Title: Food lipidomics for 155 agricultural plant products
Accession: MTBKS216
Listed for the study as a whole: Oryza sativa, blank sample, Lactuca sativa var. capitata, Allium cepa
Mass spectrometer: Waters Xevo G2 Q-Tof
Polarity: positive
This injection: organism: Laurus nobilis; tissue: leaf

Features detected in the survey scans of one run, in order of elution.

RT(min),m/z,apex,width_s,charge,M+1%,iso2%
11.99,301.2161,5.5e2,2,-,-,-
12.00,391.2856,1.3e3,4,-,-,-
12.00,1050.0004,9.0e2,2,-,-,-
12.00,1104.0321,7.5e2,2,-,-,-
12.00,1151.8652,7.2e2,1,-,-,-
12.00,215.0173,4.9e2,2,-,-,-
12.01,1115.8464,1.0e3,3,-,-,-
12.01,1366.2997,5.6e2,6,-,-,-
12.01,871.5548,5.3e2,3,-,-,-
12.01,1022.9449,4.6e2,2,-,-,-
12.01,167.0348,3.9e2,3,-,-,-
12.02,1141.8616,5.6e2,1,-,-,-
12.02,1066.0066,1.5e3,4,-,-,-
12.02,128.1088,4.4e2,2,-,-,-
12.02,1113.8384,9.5e2,4,-,-,-
12.03,1068.0287,6.7e2,2,-,-,-
12.03,149.9253,1.2e3,3,-,-,-
12.03,1116.8459,6.3e2,5,-,-,-
12.04,1367.3073,4.1e2,2,-,-,-
12.04,427.3645,3.8e2,2,-,-,-
12.04,1105.0263,1.4e3,5,1,59,28
12.04,392.2883,5.7e2,2,-,-,-
12.04,183.1488,3.8e2,6,-,-,-
12.05,1067.0101,1.5e3,7,-,-,-
12.05,139.1192,4.5e2,3,-,-,-
12.05,1140.8661,4.4e2,5,-,-,-
12.05,1154.8847,3.9e2,2,-,-,-
12.05,1115.8473,9.3e2,4,-,-,-
12.05,1113.8563,6.7e2,3,-,-,-
12.05,1094.0131,6.3e2,2,-,-,-
12.05,1067.9995,5.3e2,5,-,-,-
12.05,199.1652,5.2e2,2,-,-,-
12.05,1023.9594,4.9e2,3,-,-,-
12.05,301.2181,3.9e2,3,-,-,-
12.06,1092.0119,8.8e2,4,-,-,-
12.06,427.3735,5.9e2,1,-,-,-
12.06,1096.0212,4.8e2,1,-,-,-
12.06,1093.0276,1.0e3,4,-,-,-
12.06,1068.0430,5.6e2,1,-,-,-
12.06,1151.8667,4.2e2,2,-,-,-
12.06,1065.9963,1.8e3,2,-,-,-
12.06,871.5705,6.3e2,5,1,55,-
12.07,188.9570,9.1e2,6,-,-,-
12.07,129.1014,6.0e2,6,-,-,-
12.07,893.5569,5.6e2,1,-,-,-
12.07,1079.0298,4.6e2,2,-,-,-
12.07,128.1050,4.4e2,2,-,-,-
12.07,1153.8713,5.6e2,5,-,-,-
12.07,392.2794,4.9e2,2,-,-,-
12.08,125.1094,1.2e3,2,-,-,-
12.09,1092.0437,6.2e2,2,-,-,-
12.09,1153.8886,5.9e2,3,-,-,-
12.09,1366.2863,5.9e2,4,-,-,-
12.09,171.1500,5.7e2,5,-,-,-
12.10,147.9320,1.1e3,8,-,-,-
12.10,1104.0185,8.4e2,2,-,-,-
12.10,824.7677,4.1e2,2,-,-,-
12.12,1365.2935,4.9e2,10,-,-,-
12.12,125.1055,4.4e2,2,-,-,-
12.12,207.1559,4.4e2,2,-,-,-
12.12,714.5084,4.2e2,3,-,-,-
12.13,151.1238,5.9e2,2,-,-,-
12.13,1026.9543,4.3e2,1,-,-,-
12.14,1054.0184,4.3e2,2,-,-,-
12.14,1064.9634,4.2e2,2,-,-,-
12.15,1037.9663,5.5e2,3,1,85,-
12.15,918.9169,4.6e2,2,-,-,-
12.17,169.1332,1.3e3,6,-,-,-
12.17,170.1287,1.4e3,18,1,19,-
12.17,919.9249,4.0e2,4,-,-,-
12.18,207.1603,5.3e2,2,-,-,-
12.19,188.9575,8.0e2,4,-,-,-
12.19,1037.9836,4.7e2,1,-,-,-
12.19,871.5605,6.8e2,2,-,-,-
12.19,1365.2819,5.9e2,1,-,-,-
12.19,167.0336,5.4e2,5,-,-,-
12.19,1063.0134,4.7e2,1,-,-,-
12.20,1036.9640,4.5e2,2,-,-,-
12.20,183.1487,4.8e2,3,-,-,-
12.20,125.1027,4.7e2,3,-,-,-
12.21,171.1495,4.0e2,4,-,-,-
12.21,1115.0230,6.6e2,6,-,-,-
12.21,128.1063,5.0e2,4,-,-,-
12.21,139.1209,4.1e2,2,-,-,-
12.21,963.9517,3.9e2,2,-,-,-
12.22,188.9586,9.6e2,2,-,-,-
12.22,149.9313,1.1e3,3,-,-,-
12.22,392.2850,4.4e2,3,-,-,-
12.23,1051.9968,7.7e2,1,-,-,-
12.23,183.1462,5.2e2,1,-,-,-
12.24,1002.9698,4.2e2,2,-,-,-
12.24,962.9646,6.0e2,1,-,-,-
12.25,960.9449,2.6e3,8,1,80,-
12.25,111.0910,9.5e2,11,-,-,-
12.25,1366.2674,6.7e2,3,-,-,-
12.25,429.3727,3.9e2,2,-,-,-
12.25,1051.9814,3.8e2,2,-,-,-
12.25,1064.9843,5.6e2,3,-,-,-
12.25,129.1049,3.7e2,4,-,-,-
12.26,988.9520,4.2e2,3,-,-,-
12.26,147.9304,1.2e3,9,-,-,-
12.26,188.9574,1.0e3,8,-,-,-
12.26,988.9803,8.4e2,2,-,-,-
12.27,1365.2875,5.4e2,6,-,-,-
12.27,1116.0239,4.1e2,3,-,-,-
12.27,125.1090,4.9e2,3,-,-,-
12.27,149.9294,1.1e3,3,-,-,-
12.27,962.9498,6.9e2,2,-,-,-
12.28,114.0931,5.2e2,4,-,-,-
12.28,139.1245,4.0e2,7,-,-,-
12.29,961.9332,1.3e3,3,-,-,-
12.29,871.5788,9.8e2,3,-,-,-
12.29,118.0881,4.8e2,2,-,-,-
12.29,392.2818,4.6e2,3,-,-,-
12.29,207.1566,4.5e2,3,-,-,-
12.29,114.0895,4.1e2,2,-,-,-
12.29,1066.0002,6.6e2,6,-,-,-
12.30,986.9579,1.4e3,7,-,-,-
12.30,171.1464,5.8e2,7,-,-,-
12.30,1263.1823,4.6e2,2,-,-,-
12.30,155.1185,4.4e2,2,-,-,-
12.30,536.4323,3.8e2,3,-,-,-
12.30,427.3776,6.1e2,6,-,-,-
12.30,988.9893,4.2e2,2,-,-,-
12.30,305.2619,4.1e2,2,-,-,-
12.31,1065.0039,8.0e2,2,-,-,-
12.31,301.2175,4.2e2,3,-,-,-
12.31,1367.3096,4.2e2,6,-,-,-
12.31,199.1648,4.0e2,3,-,-,-
12.32,1365.2717,5.2e2,2,-,-,-
12.32,690.4971,4.5e2,4,-,-,-
12.33,114.0901,4.0e2,2,-,-,-
12.33,427.3836,6.2e2,2,-,-,-
12.33,988.9710,3.8e2,3,-,-,-
12.34,158.1486,3.9e2,3,-,-,-
12.34,147.9313,1.1e3,11,-,-,-
12.34,1064.9880,6.5e2,2,-,-,-
12.34,114.0939,4.8e2,3,-,-,-
12.34,1366.3012,4.1e2,4,-,-,-
12.35,301.2148,5.5e2,2,-,-,-
12.35,872.5695,3.8e2,2,-,-,-
12.36,149.9308,1.1e3,7,-,-,-
12.36,1264.1935,5.4e2,3,-,-,-
12.36,536.4214,4.5e2,2,-,-,-
12.36,125.1059,8.7e2,3,-,-,-
12.36,392.2844,7.7e2,5,-,-,-
12.37,188.9544,8.1e2,3,-,-,-
12.37,251.1827,4.4e2,2,-,-,-
12.37,170.1243,8.7e2,2,-,-,-
12.37,169.1320,9.3e2,4,-,-,-
12.37,151.1203,4.4e2,2,-,-,-
12.37,121.1281,3.9e2,2,-,-,-
12.38,129.1022,6.7e2,3,-,-,-
12.38,427.3777,6.3e2,4,-,-,-
12.39,1365.2830,7.2e2,2,-,-,-
12.40,149.0234,1.4e3,4,-,-,-
12.41,129.1030,5.8e2,3,-,-,-
12.41,139.1176,5.0e2,1,-,-,-
12.41,688.4959,4.5e2,6,-,-,-
12.41,986.9673,4.4e2,2,-,-,-
12.41,128.1040,3.9e2,3,-,-,-
12.42,279.1524,4.0e2,2,-,-,-
12.42,1053.0010,4.9e2,2,-,-,-
12.42,151.1231,4.7e2,3,-,-,-
12.42,155.1176,4.1e2,2,-,-,-
12.42,1481.2977,3.8e2,2,-,-,-
12.44,449.3339,4.6e2,1,-,-,-
12.45,171.1491,5.1e2,2,-,-,-
12.45,167.0383,4.1e2,2,-,-,-
12.45,125.1089,4.0e2,4,-,-,-
12.46,183.1493,4.2e2,3,-,-,-
12.47,392.2851,1.3e3,2,-,-,-
12.47,169.1341,1.0e3,5,-,-,-
12.47,190.9578,8.3e2,9,-,-,-
12.47,1077.9944,6.2e2,2,-,-,-
12.48,391.2819,1.7e3,38,-,-,-
12.49,149.9285,8.1e2,1,-,-,-
12.49,199.1698,5.3e2,3,-,-,-
12.49,171.1509,4.7e2,2,-,-,-
12.50,1093.0231,1.3e3,6,-,-,-
12.50,128.1106,4.5e2,3,-,-,-
12.50,279.1528,4.3e2,3,-,-,-
12.50,427.3620,4.1e2,2,-,-,-
12.50,1053.9926,5.9e2,3,-,-,-
12.50,1080.0092,4.5e2,2,-,-,-
12.51,1095.0277,5.4e2,3,-,-,-
12.51,1181.0674,4.0e2,2,-,-,-
12.52,1079.0081,7.5e2,4,-,-,-
12.52,190.9557,5.9e2,2,-,-,-
12.52,1139.8686,5.5e2,3,-,-,-
12.52,1141.8380,6.6e2,2,-,-,-
12.52,301.2019,5.7e2,3,-,-,-
12.52,1142.8653,5.5e2,4,-,-,-
12.53,392.2908,4.8e2,3,-,-,-
12.53,1094.0153,9.3e2,2,-,-,-
12.53,114.0918,4.4e2,3,-,-,-
12.53,1076.9968,9.9e2,7,-,-,-
12.53,1092.0151,9.1e2,5,-,-,-
12.53,871.5662,6.0e2,9,-,-,-
12.54,1078.0312,6.2e2,2,-,-,-
12.54,1139.8467,4.7e2,1,-,-,-
12.54,139.1240,4.0e2,5,-,-,-
12.55,128.1076,4.5e2,4,-,-,-
12.55,170.1291,1.3e3,18,-,-,-
12.56,1052.9806,9.3e2,4,-,-,-
12.56,1078.0075,4.4e2,3,-,-,-
12.57,872.5515,4.2e2,2,-,-,-
12.57,1142.8840,6.0e2,2,-,-,-
12.57,1078.9950,5.4e2,2,-,-,-
12.57,167.0318,4.3e2,3,-,-,-
12.58,690.5022,4.6e2,11,-,-,-
12.58,1078.0357,4.0e2,1,1,49,-
12.58,1139.8675,4.0e2,4,-,-,-
12.59,1141.8425,4.7e2,3,-,-,-
12.59,149.0276,4.4e2,2,-,-,-
12.60,1051.9949,1.9e3,2,-,-,-
12.60,167.0359,4.8e2,4,-,-,-
12.60,111.0922,9.5e2,7,-,-,-
12.61,688.4835,5.3e2,3,-,-,-
12.61,125.1080,5.0e2,1,-,-,-
12.62,190.9574,8.7e2,12,-,-,-
12.62,207.1546,6.2e2,1,-,-,-
12.62,114.0954,5.1e2,1,-,-,-
12.62,427.3814,3.9e2,1,-,-,-
12.63,413.2743,4.9e2,1,-,-,-
12.63,427.3776,4.4e2,1,-,-,-
12.63,128.1041,3.8e2,2,-,-,-
12.64,169.1362,7.7e2,5,-,-,-
12.64,129.1037,4.3e2,11,-,-,-
12.64,688.4932,4.4e2,2,-,-,-
12.64,1076.9983,3.7e2,1,-,-,-
12.65,690.5113,5.1e2,4,-,-,-
12.66,1051.9905,4.9e2,2,-,-,-
12.66,392.2807,6.6e2,2,-,-,-
12.66,151.1250,3.8e2,2,-,-,-
12.67,714.4947,5.4e2,2,-,-,-
12.67,233.1519,7.9e2,2,-,-,-
12.70,190.9612,9.6e2,2,-,-,-
12.71,149.9316,1.2e3,14,-,-,-
12.72,149.0207,5.4e2,4,-,-,-
12.72,139.1228,4.5e2,4,-,-,-
12.73,714.5029,8.2e2,1,1,14,-
12.74,207.1626,3.8e2,1,-,-,-
12.74,170.1287,1.3e3,13,-,-,-
12.74,234.0552,5.8e2,1,-,-,-
12.75,712.4910,3.8e2,2,-,-,-
12.76,188.9559,9.3e2,5,-,-,-
12.76,169.1364,6.0e2,5,-,-,-
12.76,142.1227,4.2e2,2,-,-,-
12.76,190.9590,7.5e2,4,-,-,-
12.76,233.1510,3.8e2,3,-,-,-
12.76,688.4783,5.6e2,3,-,-,-
12.76,693.4512,4.4e2,2,-,-,-
12.77,114.0906,4.3e2,5,-,-,-
12.77,125.1072,4.1e2,3,-,-,-
12.78,692.5078,4.5e2,1,-,-,-
12.79,171.1518,5.9e2,2,-,-,-
12.79,149.0242,4.6e2,3,-,-,-
12.79,118.0876,4.3e2,3,-,-,-
12.80,690.4939,5.9e2,2,-,-,-
12.80,207.1567,4.4e2,3,-,-,-
12.80,188.9588,9.6e2,11,-,-,-
12.81,391.2804,5.5e2,3,-,-,-
12.81,111.0939,6.0e2,5,-,-,-
12.82,690.5078,6.0e2,6,-,-,-
12.84,169.1374,4.5e2,3,-,-,-
12.88,190.9579,8.7e2,10,-,-,-
12.88,792.5559,6.5e2,2,-,-,-
12.88,169.1398,4.0e2,2,-,-,-
12.88,149.9321,1.0e3,2,-,-,-
12.88,118.0879,6.1e2,1,-,-,-
12.90,147.9320,1.2e3,10,-,-,-
12.90,171.1498,6.6e2,8,-,-,-
12.91,149.0278,4.0e2,3,-,-,-
12.93,149.9287,1.1e3,2,-,-,-
12.97,147.9322,1.0e3,29,-,-,-
12.98,188.9592,1.0e3,5,-,-,-
12.98,129.1026,4.3e2,2,-,-,-
12.99,186.0408,4.3e2,1,-,-,-
13.01,118.0848,4.1e2,1,-,-,-
13.04,128.1070,3.8e2,1,-,-,-
13.06,190.9593,9.3e2,2,-,-,-
13.06,186.0443,6.5e2,3,-,-,-
13.06,171.1517,5.1e2,3,-,-,-
13.06,113.0750,3.9e2,2,-,-,-
13.07,169.1356,4.1e2,1,-,-,-
13.09,688.4902,4.1e2,2,-,-,-
13.10,128.1087,4.4e2,1,-,-,-
13.10,149.0225,4.3e2,1,-,-,-
13.11,171.1493,6.6e2,3,-,-,-
13.11,144.9820,5.9e2,3,-,-,-
13.12,188.9600,7.9e2,3,-,-,-
13.15,128.1074,5.3e2,1,-,-,-
13.15,170.1263,4.3e2,3,-,-,-
13.17,149.9318,1.1e3,11,-,-,-
13.18,186.0423,3.8e2,2,-,-,-
13.19,144.9748,4.3e2,2,-,-,-
13.26,171.1467,7.0e2,2,-,-,-
13.29,171.1506,6.2e2,2,-,-,-
13.30,190.9522,8.1e2,2,-,-,-
13.33,146.9817,5.3e2,11,-,-,-
13.34,188.9591,8.6e2,14,-,-,-
13.35,171.1484,7.3e2,3,-,-,-
13.38,207.1564,6.0e2,2,-,-,-
13.41,170.1329,4.8e2,2,-,-,-
13.42,188.9580,7.6e2,5,-,-,-
13.43,146.9811,7.8e2,5,-,-,-
13.45,190.9573,7.7e2,4,-,-,-
13.46,170.1285,6.8e2,11,-,-,-
13.46,147.9344,8.0e2,5,-,-,-
13.47,147.9303,9.0e2,4,-,-,-
13.48,171.1492,6.8e2,6,-,-,-
13.50,170.1331,4.8e2,2,-,-,-
13.50,122.0753,4.4e2,1,-,-,-
13.52,155.9773,3.8e2,2,-,-,-
13.54,171.1507,6.6e2,2,-,-,-
13.54,170.1270,4.8e2,2,-,-,-
13.55,144.9826,1.8e3,28,-,-,-
13.55,188.9591,7.4e2,3,-,-,-
13.56,190.9583,7.4e2,5,-,-,-
13.61,103.9574,5.2e2,1,-,-,-
13.62,196.9996,3.8e2,2,-,-,-
13.62,171.1478,7.4e2,8,-,-,-
13.62,190.9551,6.8e2,4,-,-,-
13.62,146.9833,5.4e2,2,-,-,-
13.63,149.9311,1.3e3,2,-,-,-
13.63,170.1329,4.0e2,2,-,-,-
13.65,111.0909,6.2e2,1,-,-,-
13.68,149.9276,1.0e3,4,-,-,-
13.68,188.9584,8.1e2,7,-,-,-
13.70,146.9802,8.7e2,3,-,-,-
13.74,170.1263,6.3e2,5,-,-,-
13.74,146.9838,5.0e2,2,-,-,-
13.75,147.9308,9.6e2,14,-,-,-
13.76,149.9288,8.9e2,2,-,-,-
13.79,170.1287,8.6e2,11,-,-,-
13.79,190.9567,8.0e2,5,-,-,-
13.80,149.9313,7.6e2,2,-,-,-
13.81,188.9587,7.8e2,5,-,-,-
13.82,190.9583,8.5e2,3,-,-,-
13.83,149.9321,9.6e2,2,-,-,-
13.85,188.9533,7.6e2,2,-,-,-
13.86,190.9558,1.1e3,5,-,-,-
13.87,128.1074,4.3e2,1,-,-,-
13.92,171.1481,8.6e2,12,-,-,-
13.98,188.9602,5.6e2,2,-,-,-
13.99,170.1274,5.3e2,3,-,-,-
14.00,144.9829,1.2e3,3,-,-,-
14.01,188.9568,6.3e2,2,-,-,-
14.04,190.9567,7.3e2,7,-,-,-
14.04,170.1272,6.3e2,3,-,-,-
14.04,155.9671,4.4e2,2,-,-,-
14.05,103.9536,3.8e2,1,-,-,-
14.05,149.9299,1.1e3,2,-,-,-
14.05,146.9813,4.7e2,1,-,-,-
14.05,188.9548,1.1e3,1,-,-,-
14.09,146.9790,4.6e2,8,-,-,-
14.10,190.9464,4.3e2,1,-,-,-
14.11,122.0712,3.9e2,2,-,-,-
14.12,171.1534,4.7e2,3,-,-,-
14.14,190.9583,9.2e2,9,-,-,-
14.14,188.9509,5.9e2,2,-,-,-
14.21,188.9572,8.9e2,11,-,-,-
14.23,118.0827,4.3e2,1,-,-,-
14.25,171.1452,8.3e2,4,-,-,-
14.25,146.9749,4.1e2,3,-,-,-
14.28,103.9570,6.3e2,3,-,-,-
14.29,170.1259,6.4e2,8,-,-,-
14.30,149.9252,4.3e2,4,-,-,-
14.31,118.0858,8.5e2,2,-,-,-
14.31,196.9996,5.3e2,8,-,-,-
14.31,171.1501,5.9e2,8,-,-,-
14.33,170.1293,5.8e2,11,-,-,-
14.33,146.9812,4.4e2,2,-,-,-
14.35,233.1553,4.4e2,2,-,-,-
14.35,190.9573,8.9e2,10,-,-,-
14.41,207.1551,4.4e2,2,-,-,-
14.41,146.9814,5.4e2,1,-,-,-
14.42,197.0042,3.9e2,2,-,-,-
14.42,182.9800,3.8e2,4,-,-,-
14.42,144.9799,7.7e2,2,-,-,-
14.44,171.1487,7.5e2,5,-,-,-
14.46,146.9784,4.9e2,3,-,-,-
14.47,171.1528,4.0e2,1,-,-,-
